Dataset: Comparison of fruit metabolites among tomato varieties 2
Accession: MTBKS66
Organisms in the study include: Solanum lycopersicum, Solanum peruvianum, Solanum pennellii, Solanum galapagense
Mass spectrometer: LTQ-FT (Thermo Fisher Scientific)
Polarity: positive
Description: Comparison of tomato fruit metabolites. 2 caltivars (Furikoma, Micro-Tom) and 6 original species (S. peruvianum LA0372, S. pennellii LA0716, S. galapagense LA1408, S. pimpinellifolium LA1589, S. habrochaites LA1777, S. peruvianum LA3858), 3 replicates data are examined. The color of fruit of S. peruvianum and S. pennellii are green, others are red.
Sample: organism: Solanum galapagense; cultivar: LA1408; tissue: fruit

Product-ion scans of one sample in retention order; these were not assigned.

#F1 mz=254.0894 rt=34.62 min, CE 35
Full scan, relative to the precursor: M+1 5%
peakList = [(152.077,100),(151.073,100),(239.160,34),(226.157,16),(130.076,15),(240.060,12),(236.089,9),(153.168,9),(129.006,8),(198.224,5)]

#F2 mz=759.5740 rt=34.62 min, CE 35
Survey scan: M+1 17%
peakList = [(503.265,100),(496.275,79),(502.323,67),(478.372,48),(559.563,16),(497.464,15),(520.467,14),(555.526,10),(575.277,8),(618.717,7)]

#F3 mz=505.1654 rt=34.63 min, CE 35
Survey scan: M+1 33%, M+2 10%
peakList = [(486.985,100),(242.907,51),(459.099,39),(445.053,26),(197.189,13),(478.009,13),(263.110,12),(484.944,10),(446.345,7),(435.854,6)]

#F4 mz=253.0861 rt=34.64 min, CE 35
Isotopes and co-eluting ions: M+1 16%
peakList = [(151.124,100),(238.072,16),(152.126,6),(197.102,5),(179.136,5),(251.090,4),(225.097,4),(147.151,3),(167.203,2)]

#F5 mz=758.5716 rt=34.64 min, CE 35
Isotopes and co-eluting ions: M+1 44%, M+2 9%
peakList = [(496.283,100),(502.266,74),(519.926,65),(478.157,51),(717.417,34),(575.441,34),(533.249,16),(740.219,13),(422.400,11),(281.250,9)]

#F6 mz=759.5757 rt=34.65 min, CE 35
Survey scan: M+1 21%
peakList = [(502.445,100),(478.440,52),(741.450,42),(496.397,42),(662.757,21),(687.932,18),(497.341,16),(679.763,11),(503.383,11),(479.319,11)]

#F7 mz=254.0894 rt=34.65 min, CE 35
peakList = [(152.141,100),(151.085,73),(239.184,34),(198.203,11),(130.067,8),(129.134,8),(226.114,8),(167.079,6),(186.159,5),(103.099,5)]

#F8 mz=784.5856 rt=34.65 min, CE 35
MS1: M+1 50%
peakList = [(522.354,100),(504.445,88),(622.080,67),(601.408,58),(643.346,39),(520.487,35),(502.703,35),(628.841,35),(766.641,33),(599.676,25)]

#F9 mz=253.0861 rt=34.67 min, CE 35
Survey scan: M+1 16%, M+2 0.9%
peakList = [(151.107,100),(238.194,16),(225.280,13),(129.085,10),(235.104,5),(185.123,5),(197.134,5),(152.148,3)]

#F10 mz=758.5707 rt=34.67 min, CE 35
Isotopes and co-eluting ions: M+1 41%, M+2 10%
peakList = [(496.311,100),(502.428,99),(478.545,44),(520.368,25),(677.858,11),(494.273,11),(615.044,10),(644.665,8),(721.872,7),(337.034,5)]

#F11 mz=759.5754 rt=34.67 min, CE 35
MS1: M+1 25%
peakList = [(496.378,100),(559.742,69),(497.330,51),(479.475,48),(502.106,33),(662.772,28),(303.139,22),(598.714,21),(731.010,18),(700.487,16)]

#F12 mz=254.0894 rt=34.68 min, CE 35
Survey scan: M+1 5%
peakList = [(151.127,100),(152.122,82),(238.864,25),(226.233,19),(128.991,13),(240.118,13),(191.080,8),(168.140,6),(130.108,6),(153.027,5)]

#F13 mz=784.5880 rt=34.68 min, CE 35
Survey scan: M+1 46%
peakList = [(522.210,100),(520.593,84),(504.453,83),(554.885,81),(694.620,74),(672.014,74),(429.195,51),(502.504,46),(601.478,37),(501.580,37)]

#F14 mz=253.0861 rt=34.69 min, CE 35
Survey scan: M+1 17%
peakList = [(151.139,100),(129.108,14),(225.142,11),(197.168,11),(152.198,6),(185.194,5),(167.051,3),(226.198,3),(153.102,3),(238.976,2)]

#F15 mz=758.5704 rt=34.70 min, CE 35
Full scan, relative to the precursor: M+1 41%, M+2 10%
peakList = [(478.485,100),(496.231,96),(502.578,88),(740.472,34),(575.673,30),(573.644,13),(441.661,13),(501.965,8),(547.364,4)]

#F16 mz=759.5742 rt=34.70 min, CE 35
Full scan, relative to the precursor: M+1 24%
peakList = [(478.495,100),(575.297,93),(496.379,61),(503.162,56),(646.886,49),(380.250,39),(502.222,38),(520.317,25),(695.254,24),(574.557,21)]

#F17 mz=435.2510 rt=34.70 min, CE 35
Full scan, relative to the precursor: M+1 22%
peakList = [(417.104,100),(337.210,88),(263.195,20),(245.301,14),(403.278,12),(308.885,6),(338.759,6),(399.141,5),(361.087,4),(273.144,4)]

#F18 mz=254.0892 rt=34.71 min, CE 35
peakList = [(151.055,100),(152.121,62),(239.147,43),(186.137,13),(129.033,10),(240.137,7),(180.131,6),(236.222,6),(153.045,5),(225.747,5)]

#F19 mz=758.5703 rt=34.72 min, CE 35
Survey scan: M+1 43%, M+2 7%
peakList = [(496.256,100),(502.443,84),(478.527,44),(739.656,26),(677.326,21),(496.898,21),(716.193,18),(575.532,18),(326.955,12),(632.161,11)]

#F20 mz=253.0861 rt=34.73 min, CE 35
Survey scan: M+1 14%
peakList = [(151.087,100),(238.124,26),(129.011,11),(152.141,8),(102.851,7),(197.114,6),(225.130,4),(165.196,3),(130.091,3),(179.163,3)]

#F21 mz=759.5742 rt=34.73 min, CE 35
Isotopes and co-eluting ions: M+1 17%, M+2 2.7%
peakList = [(502.205,100),(496.214,41),(497.479,22),(700.226,16),(737.890,15),(422.370,15),(503.510,15),(477.999,14),(660.728,10),(519.952,8)]

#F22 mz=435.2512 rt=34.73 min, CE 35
peakList = [(417.185,100),(337.340,53),(263.226,23),(245.257,12),(173.067,6),(379.840,5),(369.150,5),(375.148,4),(403.223,4),(361.053,3)]

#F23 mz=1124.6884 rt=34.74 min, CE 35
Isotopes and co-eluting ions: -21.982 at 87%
peakList = [(1066.615,100),(1065.705,24),(1106.590,24),(995.600,7),(1105.689,5),(1096.653,4),(1038.597,4),(1067.631,3),(864.497,2),(994.684,2)]

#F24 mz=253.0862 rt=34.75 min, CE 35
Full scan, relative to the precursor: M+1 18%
peakList = [(151.119,100),(128.954,16),(238.124,14),(197.239,8),(239.092,7),(225.241,6),(210.998,6),(179.203,5),(151.977,5),(207.136,4)]

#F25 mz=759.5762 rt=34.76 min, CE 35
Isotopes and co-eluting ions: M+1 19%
peakList = [(478.302,100),(503.384,77),(502.284,64),(496.385,47),(327.293,19),(430.109,15),(504.594,15),(497.124,14),(575.729,12),(479.476,12)]

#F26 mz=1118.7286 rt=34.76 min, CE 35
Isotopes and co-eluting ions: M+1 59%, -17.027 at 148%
peakList = [(881.687,100),(719.532,100),(1043.630,100),(902.450,81),(1101.225,70),(682.165,63),(1083.923,60),(487.082,37),(794.695,37),(1074.018,29)]

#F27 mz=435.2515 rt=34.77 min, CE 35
peakList = [(417.169,100),(337.350,79),(263.234,25),(403.277,15),(389.274,8),(368.846,7),(425.392,7),(155.124,6),(345.417,5),(361.156,5)]

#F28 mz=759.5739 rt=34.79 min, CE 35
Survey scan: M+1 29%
peakList = [(496.369,100),(503.333,71),(478.372,34),(502.378,34),(497.267,25),(578.846,22),(618.522,16),(282.308,14),(504.512,12),(281.127,9)]

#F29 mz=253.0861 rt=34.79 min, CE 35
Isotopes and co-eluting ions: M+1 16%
peakList = [(151.092,100),(225.175,18),(238.045,18),(129.037,15),(197.172,11),(103.075,9),(239.166,9),(152.131,7),(185.166,4),(234.966,3)]

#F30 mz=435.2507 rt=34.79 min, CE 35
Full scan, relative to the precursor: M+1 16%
peakList = [(417.094,100),(337.234,91),(263.287,33),(416.091,10),(403.236,6),(399.019,5),(314.761,5),(405.056,5),(361.183,5),(294.139,5)]

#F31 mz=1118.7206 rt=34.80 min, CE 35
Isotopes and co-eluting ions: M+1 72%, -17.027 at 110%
peakList = [(1042.795,100),(653.508,48),(649.390,39),(502.448,34),(1075.298,28),(611.572,25),(891.336,23),(973.650,22),(743.168,18),(485.324,16)]

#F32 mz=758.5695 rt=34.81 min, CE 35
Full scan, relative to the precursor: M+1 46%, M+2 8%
peakList = [(502.448,100),(496.444,48),(739.908,17),(478.441,15),(616.527,14),(520.629,11),(503.250,10),(439.158,7),(281.252,6),(729.573,4)]

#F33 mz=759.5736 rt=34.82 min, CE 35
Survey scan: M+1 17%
peakList = [(496.301,100),(478.481,60),(497.332,38),(633.116,29),(701.787,23),(479.460,22),(731.324,16),(576.547,15),(520.325,15),(417.177,11)]

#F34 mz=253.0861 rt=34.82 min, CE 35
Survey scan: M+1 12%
peakList = [(151.090,100),(238.165,18),(235.098,6),(197.063,4),(128.940,4),(102.904,4),(179.210,4),(152.160,4),(207.059,4),(225.170,3)]

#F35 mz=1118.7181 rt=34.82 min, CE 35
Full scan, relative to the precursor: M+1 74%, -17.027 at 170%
peakList = [(818.024,100),(835.815,69),(1101.889,47),(547.318,44),(839.109,36),(861.348,26),(791.388,26),(510.160,23),(869.827,22),(1007.188,19)]

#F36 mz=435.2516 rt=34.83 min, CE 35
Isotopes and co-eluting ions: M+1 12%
peakList = [(417.034,100),(337.274,59),(263.230,25),(399.020,7),(403.278,6),(308.679,5),(343.209,4),(361.016,4),(404.446,4),(426.169,3)]

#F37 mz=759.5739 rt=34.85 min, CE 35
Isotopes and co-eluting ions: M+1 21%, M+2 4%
peakList = [(496.334,100),(502.261,80),(478.405,64),(503.168,45),(688.091,27),(741.084,20),(493.033,20),(479.437,20),(741.807,18),(523.355,17)]

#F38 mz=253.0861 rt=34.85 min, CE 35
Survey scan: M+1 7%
peakList = [(151.097,100),(225.126,17),(235.153,12),(239.278,6),(129.102,5),(152.171,5),(238.058,5),(169.076,4),(167.167,4),(197.122,3)]

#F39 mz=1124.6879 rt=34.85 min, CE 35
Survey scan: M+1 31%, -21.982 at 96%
peakList = [(1066.595,100),(1065.594,75),(1106.610,24),(1105.632,16),(995.635,7),(994.670,5),(1096.630,4),(1038.561,3),(1067.564,3),(1037.583,3)]

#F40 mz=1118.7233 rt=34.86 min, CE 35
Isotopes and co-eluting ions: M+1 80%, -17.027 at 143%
peakList = [(795.058,100),(627.350,97),(388.142,88),(715.377,87),(668.315,85),(956.315,68),(485.381,45),(1073.743,43),(647.600,41)]

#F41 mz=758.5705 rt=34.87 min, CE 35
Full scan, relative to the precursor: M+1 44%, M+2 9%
peakList = [(502.318,100),(496.278,81),(478.489,47),(739.993,29),(668.414,18),(519.867,15),(520.660,6),(575.670,6),(741.427,5)]

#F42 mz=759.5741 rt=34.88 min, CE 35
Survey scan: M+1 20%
peakList = [(496.421,100),(502.379,95),(478.292,65),(479.241,46),(497.265,29),(520.223,26),(521.407,18),(738.889,17),(706.647,17),(661.324,16)]

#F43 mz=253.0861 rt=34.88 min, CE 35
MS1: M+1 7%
peakList = [(151.064,100),(238.149,17),(235.163,12),(225.123,12),(196.992,9),(167.114,9),(129.043,7),(239.194,6),(152.061,6),(226.258,5)]

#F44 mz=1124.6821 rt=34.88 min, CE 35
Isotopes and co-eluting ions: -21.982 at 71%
peakList = [(1066.609,100),(1065.639,37),(1106.612,23),(1105.817,10),(995.578,7),(994.516,3),(1038.659,3),(1096.549,3),(1067.578,2),(1095.598,2)]

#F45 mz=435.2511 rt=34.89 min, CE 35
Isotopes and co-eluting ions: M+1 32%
peakList = [(417.234,100),(337.332,95),(263.261,32),(245.257,23),(399.162,14),(344.793,11),(403.147,8),(155.144,7),(372.846,6),(425.306,6)]

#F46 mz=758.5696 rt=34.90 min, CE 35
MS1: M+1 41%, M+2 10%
peakList = [(502.300,100),(478.290,99),(496.532,86),(740.720,31),(730.822,14),(661.336,12),(573.693,11),(519.998,5),(443.361,4),(575.260,4)]

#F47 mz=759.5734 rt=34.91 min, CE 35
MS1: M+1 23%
peakList = [(502.588,100),(503.375,93),(496.500,50),(479.229,38),(618.383,35),(737.437,21),(422.018,21),(741.532,18),(718.247,17),(362.383,17)]

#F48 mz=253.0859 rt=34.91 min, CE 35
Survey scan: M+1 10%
peakList = [(151.114,100),(235.163,18),(238.172,10),(185.078,6),(197.226,5),(225.111,5),(128.968,5),(169.165,5),(207.030,4),(166.186,4)]

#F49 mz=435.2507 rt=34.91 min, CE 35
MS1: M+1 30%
peakList = [(337.331,100),(417.130,93),(263.191,26),(418.760,12),(403.122,9),(172.997,6),(369.093,6),(420.255,4),(220.846,4),(361.077,4)]

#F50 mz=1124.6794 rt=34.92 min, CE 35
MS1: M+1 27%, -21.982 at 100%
peakList = [(1066.601,100),(1065.573,54),(1106.596,26),(1105.645,11),(995.618,6),(994.545,5),(1038.667,4),(1067.504,4),(1096.614,3),(864.501,2)]

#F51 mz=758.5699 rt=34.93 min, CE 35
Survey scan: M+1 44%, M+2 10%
peakList = [(502.350,100),(478.408,92),(573.381,16),(341.266,13),(443.146,11),(575.355,10),(594.234,8),(740.457,6),(476.396,5),(520.310,5)]

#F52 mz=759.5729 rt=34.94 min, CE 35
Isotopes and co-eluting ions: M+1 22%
peakList = [(502.375,100),(496.348,77),(503.486,71),(497.447,61),(478.327,61),(663.503,21),(519.904,15),(282.298,12),(465.321,12),(575.524,10)]

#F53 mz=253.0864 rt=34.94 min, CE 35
peakList = [(151.127,100),(238.107,18),(128.964,13),(235.147,13),(152.090,10),(179.100,9),(239.003,6),(208.183,4),(207.019,4),(184.871,4)]

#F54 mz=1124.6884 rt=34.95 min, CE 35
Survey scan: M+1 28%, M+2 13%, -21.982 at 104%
peakList = [(1066.589,100),(1065.552,58),(1106.602,26),(1105.613,13),(995.548,7),(994.516,5),(1038.583,4),(1096.593,4),(1067.670,3),(1095.598,2)]

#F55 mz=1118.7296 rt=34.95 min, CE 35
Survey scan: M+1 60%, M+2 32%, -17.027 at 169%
peakList = [(1012.123,100),(1100.529,65),(1087.107,61),(736.457,46),(1067.275,44),(650.429,34),(862.124,19)]

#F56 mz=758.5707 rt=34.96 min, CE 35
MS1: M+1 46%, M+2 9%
peakList = [(502.140,100),(478.315,90),(496.488,58),(712.080,19),(475.996,16),(418.964,13),(572.861,12),(575.204,11),(281.020,10),(477.415,7)]

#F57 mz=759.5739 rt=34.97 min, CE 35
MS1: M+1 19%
peakList = [(496.188,100),(503.508,67),(502.236,60),(665.483,58),(553.594,54),(741.383,29),(576.602,22),(376.063,17),(479.571,14),(664.779,9)]

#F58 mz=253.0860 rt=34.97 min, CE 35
peakList = [(151.071,100),(128.987,15),(225.065,14),(197.248,12),(238.119,9),(235.135,8),(179.144,5),(207.148,5),(152.096,4),(163.023,3)]

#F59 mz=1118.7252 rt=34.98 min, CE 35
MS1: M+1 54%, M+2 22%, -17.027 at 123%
peakList = [(1020.027,100),(1100.457,66),(689.347,60),(956.397,57),(1074.832,55),(1101.168,26),(948.488,20),(740.729,14)]

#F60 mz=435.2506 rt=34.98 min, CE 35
peakList = [(417.120,100),(337.227,69),(263.309,24),(245.292,12),(155.153,7),(394.113,5),(309.127,5),(296.274,5),(386.042,4),(374.387,4)]

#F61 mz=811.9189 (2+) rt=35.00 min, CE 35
peakList = [(737.501,100),(736.817,52),(680.949,50),(680.254,31),(788.774,23),(723.466,20),(1166.480,16),(1165.471,15),(794.134,11),(667.035,11)]

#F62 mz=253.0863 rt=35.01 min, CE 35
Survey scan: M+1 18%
peakList = [(151.127,100),(225.073,23),(129.118,17),(235.071,14),(238.188,10),(103.124,7),(206.950,6),(127.143,6),(151.980,6),(211.018,5)]

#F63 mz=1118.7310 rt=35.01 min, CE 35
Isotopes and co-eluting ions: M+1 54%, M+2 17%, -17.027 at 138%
peakList = [(997.501,100),(608.353,63),(667.945,62),(973.677,43),(1025.735,35),(840.458,33),(1072.031,31),(917.513,30),(829.872,19)]

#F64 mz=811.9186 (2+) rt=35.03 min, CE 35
peakList = [(737.474,100),(680.536,54),(736.739,46),(1166.487,15),(788.829,14),(681.396,13),(1165.486,11),(723.443,11),(667.064,10),(666.400,8)]

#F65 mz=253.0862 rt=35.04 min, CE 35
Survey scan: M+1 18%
peakList = [(151.115,100),(238.173,17),(235.094,13),(129.052,13),(197.089,12),(225.193,12),(152.015,11),(239.053,8),(185.216,4),(155.110,3)]

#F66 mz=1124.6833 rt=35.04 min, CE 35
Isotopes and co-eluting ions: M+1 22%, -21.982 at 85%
peakList = [(1066.624,100),(1065.577,86),(1106.621,26),(1105.595,18),(995.624,7),(994.685,7),(1096.634,4),(1038.644,4),(1037.574,3),(1095.583,3)]

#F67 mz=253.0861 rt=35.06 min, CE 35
peakList = [(151.116,100),(235.155,21),(225.201,18),(129.120,16),(197.172,15),(238.020,15),(165.088,8),(103.096,6),(217.016,5),(108.990,5)]

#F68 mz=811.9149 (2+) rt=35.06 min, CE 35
peakList = [(737.540,100),(736.883,72),(681.073,45),(680.340,39),(788.926,32),(1166.458,23),(794.121,19),(723.550,17),(1165.578,17),(667.002,13)]

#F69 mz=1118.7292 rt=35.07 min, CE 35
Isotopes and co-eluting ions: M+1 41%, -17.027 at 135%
peakList = [(1033.935,100),(905.880,85),(492.450,85),(547.382,81),(826.440,57),(794.691,29),(841.153,21)]

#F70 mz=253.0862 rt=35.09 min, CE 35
peakList = [(151.080,100),(238.186,18),(129.119,16),(207.253,13),(225.189,12),(235.015,12),(107.053,5),(239.268,5),(169.087,5),(208.183,5)]

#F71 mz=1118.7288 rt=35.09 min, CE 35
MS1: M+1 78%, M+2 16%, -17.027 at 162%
peakList = [(990.319,100),(1042.667,54),(473.211,44),(647.393,39),(989.283,27),(950.286,21),(870.698,17),(992.800,12),(628.223,10),(1100.502,10)]

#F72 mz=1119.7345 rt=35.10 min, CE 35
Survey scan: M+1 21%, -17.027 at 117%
peakList = [(701.578,100),(712.726,100),(485.345,80),(435.968,69),(897.431,56),(1061.693,48),(1065.235,40),(1101.719,25)]

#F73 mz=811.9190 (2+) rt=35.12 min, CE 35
peakList = [(737.579,100),(736.903,66),(680.904,58),(788.965,30),(680.107,20),(1166.548,18),(1165.581,17),(666.830,17),(723.213,16),(794.216,9)]

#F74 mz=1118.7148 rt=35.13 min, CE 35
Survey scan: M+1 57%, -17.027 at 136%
peakList = [(956.447,100),(870.601,54),(458.770,47),(862.108,39)]

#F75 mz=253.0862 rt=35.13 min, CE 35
peakList = [(151.015,100),(238.125,10),(129.122,10),(235.199,8),(225.101,6),(197.058,6),(207.135,5),(211.153,5),(152.159,3),(192.990,3)]

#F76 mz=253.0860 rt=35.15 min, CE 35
peakList = [(151.168,100),(235.075,18),(238.146,15),(129.122,11),(152.166,7),(225.277,6),(167.073,4),(217.187,4),(207.112,4),(185.211,4)]

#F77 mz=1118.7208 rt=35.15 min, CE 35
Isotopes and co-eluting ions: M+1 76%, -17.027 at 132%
peakList = [(588.271,100),(918.416,57),(652.153,35),(1101.032,32),(848.961,16)]

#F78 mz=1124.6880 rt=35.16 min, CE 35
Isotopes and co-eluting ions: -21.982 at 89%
peakList = [(1066.506,100),(1106.561,24),(995.619,5),(1096.577,3),(1067.623,3),(1038.668,3)]

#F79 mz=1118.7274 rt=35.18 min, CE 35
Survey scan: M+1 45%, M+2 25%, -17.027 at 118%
peakList = [(681.241,100),(794.861,52),(875.342,51),(449.401,49),(870.526,34),(1082.112,22),(460.091,17),(971.386,12)]

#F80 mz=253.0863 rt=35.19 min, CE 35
peakList = [(151.027,100),(238.171,25),(235.191,11),(129.047,10),(197.164,9),(225.134,7),(210.079,3),(152.059,3),(239.166,3),(211.058,2)]

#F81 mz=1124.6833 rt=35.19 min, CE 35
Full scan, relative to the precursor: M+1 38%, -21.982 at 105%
peakList = [(1066.594,100),(1065.631,46),(1106.643,24),(1105.613,10),(995.590,7),(1038.593,4),(1096.597,4),(994.661,3),(1067.615,3)]

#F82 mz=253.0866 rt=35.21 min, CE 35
peakList = [(150.993,100),(225.106,15),(129.008,14),(237.940,13),(235.242,10),(207.116,8),(151.992,7),(197.206,7),(208.160,6),(179.210,5)]

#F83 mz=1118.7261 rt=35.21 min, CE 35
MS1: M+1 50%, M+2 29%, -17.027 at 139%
peakList = [(1074.968,100),(862.136,95),(806.447,63),(989.080,61),(956.591,48),(501.560,46),(747.426,44),(584.307,43),(855.983,43),(916.597,40)]

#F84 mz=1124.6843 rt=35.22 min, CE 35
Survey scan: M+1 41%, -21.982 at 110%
peakList = [(1066.633,100),(1065.710,52),(1106.615,28),(1105.643,9),(995.629,8),(1067.636,4),(1096.666,3),(1038.647,3),(994.492,3),(864.572,2)]

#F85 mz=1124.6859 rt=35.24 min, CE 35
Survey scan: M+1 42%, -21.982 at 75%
peakList = [(1066.608,100),(1065.632,50),(1106.640,25),(1105.671,9),(995.641,6),(1038.606,4),(994.751,4),(1096.639,3),(1067.679,2),(1095.592,2)]

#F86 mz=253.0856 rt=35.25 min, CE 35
peakList = [(151.081,100),(235.178,17),(238.219,14),(129.128,11),(225.144,11),(197.150,7),(185.204,6),(207.011,6),(179.232,6),(151.988,6)]

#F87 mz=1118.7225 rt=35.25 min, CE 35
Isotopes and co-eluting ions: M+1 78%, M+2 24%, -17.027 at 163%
peakList = [(666.700,100),(705.506,75),(776.521,21)]

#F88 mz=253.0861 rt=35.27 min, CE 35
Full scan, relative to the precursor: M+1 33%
peakList = [(151.114,100),(235.107,13),(238.030,12),(207.065,10),(128.933,8),(239.194,7),(225.219,7),(211.237,6),(151.963,6),(102.999,3)]

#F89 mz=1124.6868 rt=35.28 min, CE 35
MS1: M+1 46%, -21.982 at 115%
peakList = [(1066.637,100),(1065.718,42),(1106.661,24),(1105.729,10),(995.611,7),(1096.395,5),(1038.617,5),(1067.565,4),(994.510,3),(864.495,3)]

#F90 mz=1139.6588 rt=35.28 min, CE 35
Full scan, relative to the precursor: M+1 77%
peakList = [(1081.516,100),(1121.602,42),(1010.660,4),(1082.505,3),(1111.619,2),(1053.604,2)]

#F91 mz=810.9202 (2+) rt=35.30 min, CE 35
peakList = [(736.592,100),(679.893,33),(680.531,26),(788.037,17),(1164.586,16),(666.049,12),(1165.521,10),(737.459,9),(722.411,8),(1065.400,8)]

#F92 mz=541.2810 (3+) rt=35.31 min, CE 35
peakList = [(736.330,100),(736.937,50),(491.315,19),(509.633,13),(525.416,6),(679.716,4),(497.787,4),(456.138,3),(680.441,3),(526.128,3)]

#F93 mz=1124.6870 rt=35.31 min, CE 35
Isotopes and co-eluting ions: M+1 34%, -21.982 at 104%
peakList = [(1066.653,100),(1106.595,29),(1065.868,17),(995.602,6),(1038.797,4),(1096.617,4),(1067.578,3)]

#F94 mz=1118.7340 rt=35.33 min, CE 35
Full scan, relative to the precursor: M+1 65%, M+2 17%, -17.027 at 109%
peakList = [(1072.793,100),(521.829,69),(682.320,58),(1061.033,51),(815.658,47),(1103.509,40),(700.227,35),(502.356,29),(870.741,21),(485.341,18)]

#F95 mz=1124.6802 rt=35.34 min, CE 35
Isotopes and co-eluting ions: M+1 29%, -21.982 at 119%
peakList = [(1066.634,100),(1106.637,28),(1065.851,19),(995.654,8),(1067.641,4),(1096.693,4),(1038.627,3),(1105.892,3)]

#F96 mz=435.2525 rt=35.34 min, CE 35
peakList = [(337.383,100),(417.180,85),(263.196,43),(398.779,11),(403.183,10),(394.090,10),(173.090,9),(308.935,8),(273.049,8),(407.245,6)]

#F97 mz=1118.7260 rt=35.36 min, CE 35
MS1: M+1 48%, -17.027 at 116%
peakList = [(1100.703,100),(505.704,96),(1050.619,85),(1047.741,69),(1091.567,18)]

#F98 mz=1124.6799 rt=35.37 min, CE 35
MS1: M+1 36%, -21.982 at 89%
peakList = [(1066.591,100),(1106.492,29),(1065.596,16),(995.598,6),(1096.721,3),(1067.686,3),(1038.644,3),(864.481,3)]

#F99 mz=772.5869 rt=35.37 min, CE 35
peakList = [(631.464,100),(613.235,54),(502.402,53),(510.403,41),(754.410,39),(560.542,36),(548.419,33),(694.196,19),(736.577,15),(308.297,14)]

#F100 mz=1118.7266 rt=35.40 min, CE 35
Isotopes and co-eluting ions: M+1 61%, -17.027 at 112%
peakList = [(817.555,100),(757.330,85),(1101.232,83),(1097.479,79),(531.891,75),(698.385,53),(870.659,39),(609.130,37),(964.074,32),(558.916,29)]
